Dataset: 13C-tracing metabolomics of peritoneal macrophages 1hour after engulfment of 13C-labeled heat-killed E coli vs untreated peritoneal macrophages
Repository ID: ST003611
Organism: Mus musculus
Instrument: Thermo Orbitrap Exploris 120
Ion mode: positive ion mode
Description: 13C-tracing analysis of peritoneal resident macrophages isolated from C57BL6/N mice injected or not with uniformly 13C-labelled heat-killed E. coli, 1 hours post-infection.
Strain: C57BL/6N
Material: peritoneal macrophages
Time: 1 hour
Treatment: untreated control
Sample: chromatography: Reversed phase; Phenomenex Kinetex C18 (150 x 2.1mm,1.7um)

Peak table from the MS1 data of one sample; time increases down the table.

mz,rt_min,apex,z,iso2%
452.277,2.16,8.0e4,-,-
758.606,2.16,7.8e4,-,-
183.138,2.16,7.7e4,-,-
305.269,2.16,6.8e4,-,-
67.042,2.16,6.6e4,-,-
114.092,2.16,6.6e4,-,-
689.445,2.17,9.9e5,1,10
76.055,2.17,1.8e5,-,-
496.385,2.17,1.0e5,-,-
209.190,2.17,9.5e4,-,-
755.577,2.17,8.0e4,-,-
267.196,2.17,6.1e4,-,-
645.419,2.17,1.4e6,1,9
71.163,2.17,2.3e5,-,-
239.149,2.17,2.2e5,-,-
797.625,2.17,1.4e5,1,-
132.531,2.17,1.0e5,-,-
408.293,2.17,9.7e4,-,-
544.406,2.17,8.3e4,-,-
71.274,2.17,7.8e4,-,-
267.232,2.17,6.8e4,-,-
608.393,2.17,6.1e4,-,-
601.393,2.18,1.5e6,1,8
191.143,2.18,4.6e5,-,-
66.271,2.18,2.8e5,-,-
370.368,2.18,2.0e5,-,-
529.312,2.18,8.4e4,-,-
66.383,2.18,7.8e4,-,-
66.822,2.18,6.4e4,-,-
235.133,2.18,1.9e5,-,-
195.123,2.18,1.7e5,-,-
452.358,2.18,1.2e5,-,-
557.366,2.19,1.5e6,1,6
183.080,2.19,4.3e5,-,-
428.373,2.19,2.5e5,1,-
456.353,2.19,1.8e5,-,-
500.380,2.19,1.7e5,-,-
337.235,2.19,1.2e5,-,-
809.651,2.19,1.0e5,-,-
180.081,2.19,9.3e4,-,-
239.128,2.19,9.2e4,-,-
364.306,2.19,9.0e4,-,-
79.029,2.19,8.4e4,-,-
241.216,2.19,6.5e4,-,-
513.340,2.19,1.4e6,1,-
202.078,2.19,1.2e6,-,-
372.347,2.19,1.1e6,1,-
469.314,2.19,1.1e6,1,-
376.306,2.19,9.5e5,1,-
425.287,2.19,6.2e5,1,-
412.327,2.19,1.9e5,-,-
288.253,2.19,1.7e5,-,-
572.452,2.19,1.1e5,-,-
341.268,2.19,1.1e5,-,-
378.212,2.19,9.3e4,-,-
151.097,2.19,8.6e4,-,-
217.122,2.19,7.1e4,-,-
381.261,2.20,3.3e5,-,-
337.105,2.20,1.6e5,-,-
368.301,2.20,1.3e5,-,-
327.271,2.20,1.0e5,-,-
191.179,2.20,9.9e4,-,-
329.230,2.20,7.0e4,-,-
298.246,2.20,6.9e4,-,-
113.071,2.20,1.0e6,-,-
99.056,2.20,8.9e5,-,-
307.188,2.20,6.0e5,1,-
302.233,2.20,4.9e5,1,-
285.206,2.20,2.5e5,-,-
123.079,2.20,1.6e5,-,-
95.061,2.20,1.0e5,-,-
249.182,2.20,6.8e4,-,-
324.275,2.20,6.4e4,-,-
636.424,2.20,6.1e4,-,-
718.575,2.20,9.1e5,-,-
772.585,2.20,5.6e5,1,-
834.602,2.20,4.0e5,1,-
796.622,2.20,2.0e5,-,-
87.512,2.20,1.2e5,-,-
393.321,2.20,8.3e4,-,-
838.630,2.20,8.1e4,-,-
528.426,2.20,6.3e4,-,-
251.201,2.20,6.2e4,-,-
746.571,2.21,1.4e6,1,-
784.586,2.21,1.1e6,-,-
811.604,2.21,6.0e5,-,-
87.401,2.21,2.8e5,-,-
528.309,2.21,2.1e5,-,-
813.621,2.21,1.6e5,-,-
786.092,2.21,8.3e4,-,-
237.185,2.21,7.3e4,-,-
299.258,2.21,1.4e6,1,-
281.248,2.21,8.5e5,1,-
193.122,2.21,7.1e5,-,-
744.555,2.21,6.5e5,1,-
209.154,2.21,6.2e5,-,-
317.269,2.21,1.9e5,-,-
412.214,2.21,1.4e5,-,-
793.593,2.21,1.2e5,-,-
99.014,2.21,1.2e5,-,-
361.233,2.21,1.1e5,-,-
109.076,2.21,7.8e4,-,-
662.440,2.21,7.5e4,-,-
100.510,2.21,6.4e4,-,-
149.060,2.22,4.2e5,-,-
300.290,2.22,4.1e5,1,-
201.185,2.22,2.5e5,-,-
231.232,2.22,1.5e5,-,-
199.169,2.22,1.3e5,-,-
424.363,2.22,1.1e5,-,-
200.972,2.22,7.6e4,-,-
121.029,2.22,7.4e4,-,-
208.097,2.22,6.7e4,-,-
213.221,2.22,6.5e4,-,-
787.544,2.22,6.2e4,-,-
542.442,2.22,4.0e5,1,-
101.035,2.22,2.8e5,-,-
279.159,2.22,1.7e5,-,-
149.023,2.22,1.6e5,-,-
414.358,2.22,1.3e5,-,-
182.009,2.22,1.2e5,-,-
76.039,2.22,8.8e4,-,-
194.140,2.22,8.7e4,-,-
125.071,2.22,8.1e4,-,-
556.289,2.22,8.1e4,-,-
244.227,2.22,8.0e4,-,-
524.275,2.22,7.4e4,-,-
322.272,2.22,6.5e4,-,-
421.772,2.23,7.3e4,-,-
653.406,2.23,6.6e4,-,-
416.374,2.23,2.3e5,1,-
304.300,2.23,2.0e5,1,-
90.008,2.23,9.3e4,-,-
205.159,2.23,8.0e4,-,-
114.103,2.23,7.5e4,-,-
170.096,2.24,1.6e5,-,-
186.185,2.24,1.0e5,-,-
152.995,2.24,7.3e4,-,-
434.807,2.24,6.4e4,-,-
587.366,2.24,1.3e5,2,-
609.380,2.24,1.1e5,2,-
163.991,2.24,7.8e4,-,-
767.577,2.25,2.0e5,-,-
622.408,2.25,8.4e4,-,-
422.348,2.25,6.9e4,-,-
703.509,2.25,6.9e4,-,-
251.128,2.25,1.0e6,1,-
223.988,2.25,3.8e5,-,-
531.408,2.25,3.0e5,-,-
792.590,2.25,2.7e5,-,-
554.288,2.25,1.9e5,-,-
233.117,2.25,1.5e5,-,-
565.353,2.25,1.4e5,2,-
164.083,2.25,1.1e5,-,-
301.274,2.25,9.5e4,-,-
786.657,2.25,7.8e4,-,-
378.321,2.25,6.5e4,-,-
799.545,2.25,6.3e4,-,-
309.326,2.25,3.8e5,1,-
543.340,2.25,1.5e5,2,-
198.185,2.25,1.4e5,-,-
360.363,2.25,1.3e5,-,-
90.008,2.25,1.1e5,-,-
819.610,2.25,8.1e4,-,-
316.248,2.25,7.3e4,-,-
681.996,2.26,9.4e4,-,-
321.204,2.26,8.6e4,-,-
99.014,2.26,1.6e5,-,-
520.509,2.26,1.3e5,1,-
358.368,2.26,1.3e5,-,-
478.293,2.26,9.1e4,-,-
322.259,2.26,7.6e4,-,-
499.314,2.26,7.0e4,-,-
327.289,2.26,7.0e4,-,-
311.164,2.27,4.9e5,1,-
333.146,2.27,3.9e5,1,-
297.242,2.27,3.6e5,1,-
407.183,2.27,3.1e5,1,-
539.523,2.27,2.3e5,-,-
279.232,2.27,1.5e5,-,-
514.395,2.27,1.3e5,-,-
521.327,2.27,1.1e5,2,-
385.201,2.27,1.0e5,-,-
211.169,2.27,6.7e4,-,-
197.154,2.27,2.3e5,-,-
319.224,2.27,2.2e5,-,-
470.369,2.27,2.2e5,1,-
272.222,2.27,1.1e5,-,-
681.495,2.27,9.3e4,-,-
183.988,2.27,9.2e4,-,-
715.545,2.27,6.5e4,-,-
754.536,2.28,1.5e6,-,-
780.552,2.28,1.1e6,-,-
209.154,2.28,7.2e5,1,-
794.606,2.28,4.6e5,1,-
766.574,2.28,4.2e5,-,-
371.358,2.28,4.0e5,-,-
740.557,2.28,3.5e5,-,-
804.552,2.28,3.4e5,1,-
426.343,2.28,2.7e5,1,-
561.505,2.28,2.1e5,1,-
818.606,2.28,1.5e5,-,-
314.269,2.28,1.0e5,-,-
431.298,2.28,9.0e4,-,-
714.542,2.28,8.6e4,-,-
858.599,2.28,7.5e4,-,-
419.183,2.28,7.4e4,-,-
822.636,2.28,7.4e4,-,-
283.227,2.28,7.1e4,-,-
475.324,2.28,6.8e4,-,-
822.601,2.28,6.6e4,-,-
810.092,2.28,6.4e4,-,-
386.363,2.28,6.1e4,-,-
538.520,2.28,6.0e5,-,-
382.316,2.28,3.7e5,1,-
553.390,2.28,3.7e5,1,-
238.217,2.28,2.1e5,-,-
742.537,2.28,1.5e5,1,-
414.227,2.28,1.4e5,-,-
427.267,2.28,1.2e5,-,-
532.411,2.28,1.1e5,-,-
90.008,2.28,9.4e4,-,-
788.557,2.28,7.1e4,-,-
124.087,2.29,1.5e6,-,-
110.071,2.29,1.3e6,-,-
113.071,2.29,1.2e6,-,-
97.076,2.29,5.2e5,-,-
101.035,2.29,4.5e5,-,-
140.082,2.29,4.5e5,-,-
122.071,2.29,3.7e5,-,-
115.050,2.29,2.5e5,-,-
136.087,2.29,2.0e5,-,-
123.079,2.29,2.0e5,-,-
129.066,2.29,1.9e5,-,-
387.272,2.29,1.8e5,-,-
103.087,2.29,1.6e5,-,-
86.080,2.29,1.5e5,-,-
142.098,2.29,1.5e5,-,-
131.082,2.29,1.3e5,-,-
125.071,2.29,9.5e4,-,-
207.138,2.29,9.2e4,-,-
221.154,2.29,8.7e4,-,-
284.162,2.29,7.2e4,-,-
243.136,2.29,7.1e5,1,-
338.290,2.29,3.0e5,-,-
343.245,2.29,2.2e5,-,-
830.568,2.29,2.0e5,1,-
321.264,2.29,1.9e5,-,-
299.219,2.29,1.8e5,-,-
395.363,2.29,6.4e4,-,-
806.568,2.29,3.2e5,-,-
277.237,2.29,2.0e5,-,-
294.264,2.29,2.0e5,-,-
816.589,2.29,1.6e5,1,-
99.014,2.29,1.4e5,-,-
211.109,2.29,1.2e5,-,-
856.584,2.29,9.0e4,-,-
100.510,2.29,7.7e4,-,-
644.390,2.29,6.6e4,-,-
560.502,2.30,4.9e5,-,-
385.379,2.30,3.9e5,1,-
289.154,2.30,2.9e5,-,-
832.584,2.30,2.6e5,1,-
552.270,2.30,2.0e5,1,-
219.195,2.30,1.6e5,-,-
200.201,2.30,1.4e5,-,-
140.068,2.30,1.2e5,-,-
321.240,2.30,1.1e5,-,-
183.988,2.30,1.1e5,-,-
407.360,2.30,8.4e4,-,-
241.177,2.30,6.9e4,-,-
236.222,2.30,6.5e4,-,-
530.288,2.30,1.2e6,1,5
235.169,2.30,8.5e5,1,-
836.617,2.30,2.4e5,-,-
741.561,2.30,1.7e5,-,-
294.206,2.30,1.4e5,-,-
289.194,2.30,7.6e4,-,-
163.098,2.31,3.1e5,-,-
167.129,2.31,2.3e5,-,-
165.114,2.31,2.3e5,-,-
155.129,2.31,2.1e5,-,-
249.185,2.31,1.6e5,-,-
161.082,2.31,1.5e5,-,-
169.145,2.31,1.4e5,-,-
192.124,2.31,1.3e5,-,-
659.482,2.31,1.2e5,2,-
179.129,2.31,1.1e5,-,-
178.109,2.31,1.1e5,-,-
190.109,2.31,8.8e4,-,-
752.516,2.31,7.6e4,-,-
708.490,2.31,1.5e5,-,-
315.235,2.31,7.9e4,-,-
428.373,2.32,1.5e6,1,-
265.144,2.32,1.2e5,-,-
814.574,2.32,8.1e4,-,-
279.093,2.32,7.9e4,-,-
369.384,2.32,1.4e6,1,3
360.363,2.32,3.1e5,1,-
300.290,2.32,2.6e5,1,-
664.464,2.32,1.9e5,1,-
638.472,2.32,7.1e4,-,-
365.136,2.33,7.0e5,1,-
335.219,2.33,5.2e5,1,15
330.264,2.33,4.5e5,1,-
163.075,2.33,3.0e5,-,-
343.154,2.33,2.5e5,-,-
162.104,2.33,2.1e5,-,-
467.277,2.33,2.1e5,1,-
313.237,2.33,1.6e5,-,-
301.216,2.33,1.0e5,-,-
800.555,2.33,7.1e4,-,-
702.214,2.33,6.3e5,-,-
620.437,2.33,3.2e5,1,-
209.154,2.33,3.0e5,-,-
604.385,2.33,1.6e5,-,-
360.181,2.33,1.4e5,-,-
90.008,2.33,9.5e4,-,-
790.575,2.33,9.2e4,-,-
576.411,2.34,4.0e5,1,-
311.219,2.34,2.6e5,-,-
289.237,2.34,2.1e5,-,-
637.468,2.34,2.0e5,2,-
609.340,2.34,1.5e5,-,-
145.122,2.34,1.3e5,-,-
581.366,2.34,1.0e5,-,-
102.128,2.34,1.3e6,-,-
445.256,2.34,1.2e5,-,-
707.170,2.34,1.2e5,1,43
101.108,2.34,6.7e4,-,-
532.385,2.34,3.9e5,1,-
703.214,2.34,3.8e5,1,31
383.204,2.34,3.5e5,-,-
361.222,2.34,2.2e5,-,-
322.272,2.34,2.2e5,-,-
444.309,2.34,1.6e5,-,-
537.340,2.34,1.5e5,-,-
378.249,2.34,1.2e5,-,-
660.490,2.34,6.8e4,-,-
282.279,2.35,6.6e5,1,-
221.154,2.35,6.1e5,1,-
488.358,2.35,3.5e5,1,-
401.341,2.35,2.8e5,1,-
493.314,2.35,1.4e5,-,-
99.014,2.35,1.3e5,-,-
228.232,2.35,1.1e5,-,-
113.071,2.35,8.5e5,-,-
99.056,2.35,8.1e5,-,-
87.092,2.35,6.3e5,-,-
101.071,2.35,5.1e5,-,-
444.332,2.35,3.0e5,1,-
405.262,2.35,1.8e5,1,-
449.287,2.35,1.6e5,-,-
616.462,2.35,1.4e5,-,-
95.061,2.35,1.1e5,-,-
469.292,2.35,7.1e4,-,-
154.134,2.35,6.1e4,-,-
400.306,2.36,3.3e5,1,-
572.437,2.36,2.2e5,1,-
74.060,2.36,1.5e5,-,-
361.235,2.36,1.3e5,-,-
510.356,2.36,8.0e4,-,-
615.455,2.36,2.7e5,2,-
356.280,2.36,2.2e5,-,-
114.066,2.36,1.3e5,-,-
617.933,2.36,9.6e4,2,-
556.304,2.36,8.7e4,-,-
848.539,2.36,6.1e4,-,-
528.411,2.37,3.6e5,1,-
727.451,2.37,9.3e4,2,-
705.940,2.37,7.9e4,-,-
233.190,2.37,7.9e4,-,-
533.366,2.37,6.9e4,-,-
484.385,2.37,5.7e5,1,-
683.424,2.37,1.4e5,2,-
506.288,2.37,1.3e5,-,-
489.340,2.37,1.1e5,-,-
740.522,2.37,8.6e4,-,-
83.061,2.38,1.4e6,-,-
279.159,2.38,9.4e5,1,-
205.086,2.38,9.8e4,-,-
600.484,2.38,9.5e4,1,-
422.309,2.38,7.0e4,-,-
556.457,2.38,6.4e4,-,-
440.358,2.38,7.8e5,1,-
149.023,2.38,3.4e5,-,-
445.314,2.38,2.8e5,1,-
661.411,2.38,1.6e5,2,-
258.243,2.38,1.0e5,-,-
99.014,2.38,1.0e5,-,-
754.062,2.38,6.8e4,-,-
74.096,2.38,1.6e6,-,-
396.332,2.38,1.3e6,1,-
401.287,2.38,7.2e5,1,-
311.126,2.38,1.8e5,-,-
639.398,2.38,1.8e5,2,-
269.248,2.38,9.6e4,-,-
524.361,2.38,8.6e4,-,-
352.306,2.39,1.0e6,1,-
357.261,2.39,7.5e5,1,-
